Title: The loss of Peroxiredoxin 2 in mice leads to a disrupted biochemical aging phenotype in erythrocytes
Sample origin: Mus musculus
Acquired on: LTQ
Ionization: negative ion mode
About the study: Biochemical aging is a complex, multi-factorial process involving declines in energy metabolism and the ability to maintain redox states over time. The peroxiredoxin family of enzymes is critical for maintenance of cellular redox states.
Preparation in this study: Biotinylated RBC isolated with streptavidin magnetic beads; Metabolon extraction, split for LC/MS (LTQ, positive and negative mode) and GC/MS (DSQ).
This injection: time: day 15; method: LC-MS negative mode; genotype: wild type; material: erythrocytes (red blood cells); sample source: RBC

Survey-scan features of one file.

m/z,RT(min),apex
358.0,4.85,1.9e3
523.4,4.85,1.5e3
406.5,4.85,1.4e3
546.0,4.85,1.4e3
473.0,4.85,1.4e3
457.7,4.85,1.3e3
238.1,4.86,1.2e4
345.5,4.86,1.1e4
343.5,4.86,6.8e3
344.5,4.86,6.7e3
341.5,4.86,4.3e3
676.1,4.86,1.8e3
426.0,4.86,1.7e3
486.5,4.86,1.5e3
480.7,4.86,1.4e3
342.5,4.86,5.1e3
372.5,4.86,3.8e3
350.7,4.86,3.8e3
268.3,4.86,3.6e3
524.3,4.86,3.1e3
156.2,4.86,2.6e3
337.3,4.86,2.2e3
854.2,4.86,1.6e3
455.2,4.86,1.5e3
699.7,4.86,1.4e3
466.8,4.86,1.3e3
331.4,4.87,5.0e3
224.3,4.87,2.0e3
110.3,4.87,2.0e3
336.4,4.87,1.7e3
427.5,4.87,1.6e3
588.7,4.87,1.5e3
516.3,4.88,5.8e3
240.5,4.88,3.1e3
455.7,4.88,2.8e3
367.6,4.88,2.5e3
506.9,4.88,1.7e3
479.8,4.88,1.6e3
302.4,4.88,1.4e3
775.5,4.88,1.4e3
623.5,4.88,1.4e3
220.2,4.89,2.8e3
350.2,4.89,2.5e3
432.6,4.89,2.1e3
451.8,4.89,2.0e3
394.8,4.89,1.7e3
434.4,4.89,1.7e3
431.3,4.89,1.7e3
351.0,4.89,1.7e3
430.0,4.89,1.4e3
542.3,4.89,1.4e3
390.6,4.89,1.3e3
370.9,4.89,3.0e3
446.5,4.89,2.2e3
258.4,4.89,2.0e3
324.5,4.89,1.6e3
509.7,4.89,1.4e3
476.4,4.90,2.6e3
478.3,4.90,2.0e3
692.5,4.90,1.5e3
325.3,4.91,7.7e3
239.1,4.91,5.6e3
795.5,4.91,2.9e3
482.5,4.91,2.6e3
437.6,4.91,2.2e3
310.3,4.91,2.0e3
409.6,4.91,2.0e3
360.2,4.91,1.5e3
743.1,4.91,1.5e3
210.1,4.92,9.7e3
440.4,4.92,7.4e3
270.3,4.92,6.1e3
395.5,4.92,5.4e3
274.4,4.92,3.9e3
421.4,4.92,3.2e3
678.2,4.92,2.5e3
466.5,4.92,2.4e3
504.4,4.92,2.1e3
369.0,4.92,2.1e3
641.4,4.92,2.0e3
718.4,4.92,1.4e3
816.7,4.92,1.4e3
251.9,4.92,1.2e4
250.0,4.92,1.2e4
329.4,4.92,7.0e3
685.1,4.92,6.4e3
176.2,4.92,5.4e3
275.0,4.92,4.6e3
560.3,4.92,4.1e3
392.6,4.92,4.0e3
630.0,4.92,3.9e3
216.1,4.92,3.4e3
374.3,4.92,2.4e3
454.4,4.92,2.2e3
606.9,4.92,2.2e3
608.1,4.92,2.0e3
459.3,4.92,1.8e3
642.1,4.92,1.7e3
612.1,4.92,1.7e3
303.9,4.92,1.5e3
621.2,4.92,1.3e3
400.3,4.93,5.7e3
356.7,4.93,5.7e3
194.3,4.93,5.0e3
301.0,4.93,5.0e3
386.7,4.93,4.9e3
234.2,4.93,4.4e3
539.1,4.93,4.1e3
248.2,4.93,3.6e3
518.2,4.93,3.6e3
346.5,4.93,3.4e3
639.4,4.93,3.4e3
456.8,4.93,3.3e3
492.8,4.93,2.9e3
590.1,4.93,2.8e3
814.2,4.93,2.8e3
349.4,4.93,2.8e3
594.5,4.93,2.7e3
507.8,4.93,2.6e3
357.5,4.93,2.5e3
735.2,4.93,2.1e3
688.9,4.93,2.0e3
700.5,4.93,1.9e3
525.3,4.93,1.8e3
586.4,4.93,1.8e3
543.0,4.93,1.7e3
375.0,4.93,1.7e3
376.3,4.93,1.3e4
212.3,4.93,7.9e3
266.3,4.93,7.0e3
855.4,4.93,3.4e3
379.1,4.93,3.2e3
249.1,4.93,3.1e3
348.5,4.93,2.9e3
288.1,4.93,2.8e3
484.7,4.93,2.6e3
391.1,4.93,2.6e3
821.3,4.93,2.3e3
497.4,4.93,2.0e3
413.6,4.93,2.0e3
416.2,4.93,1.9e3
649.6,4.93,1.8e3
490.2,4.93,1.6e3
593.6,4.93,1.6e3
660.2,4.93,1.4e3
868.6,4.93,1.4e3
452.7,4.93,1.4e3
480.2,4.94,6.3e3
354.9,4.94,5.0e3
487.4,4.94,3.1e3
286.3,4.94,3.0e3
501.3,4.94,3.0e3
417.3,4.94,2.6e3
321.4,4.94,2.4e3
419.0,4.94,2.2e3
476.8,4.94,1.8e3
418.4,4.95,4.2e3
341.1,4.95,3.4e3
287.1,4.95,3.0e3
403.4,4.95,2.0e3
618.0,4.95,1.6e3
360.1,4.96,1.1e4
442.7,4.96,3.4e3
373.7,4.96,2.6e3
446.2,4.96,2.5e3
471.9,4.96,2.3e3
439.9,4.96,2.2e3
919.0,4.96,2.1e3
478.1,4.96,2.0e3
462.5,4.96,1.9e3
386.3,4.96,1.4e3
592.5,4.96,1.4e3
311.1,4.96,1.5e4
440.8,4.96,3.7e3
396.0,4.96,2.6e3
465.6,4.96,2.2e3
436.3,4.96,2.2e3
387.8,4.96,1.8e3
539.5,4.96,1.7e3
574.3,4.96,1.4e3
599.9,4.96,1.3e3
372.8,4.97,5.2e3
350.7,4.97,2.9e3
307.2,4.97,2.8e3
481.2,4.97,2.4e3
473.1,4.97,2.2e3
204.2,4.97,2.1e3
414.3,4.97,2.0e3
808.1,4.97,1.9e3
422.1,4.97,1.4e3
820.0,4.97,1.4e3
542.1,4.97,1.3e3
250.4,4.98,7.3e3
144.3,4.98,6.3e3
456.2,4.98,6.2e3
362.1,4.98,2.3e3
404.6,4.98,2.0e3
430.4,4.98,1.7e3
342.2,4.98,1.5e3
603.3,4.98,1.4e3
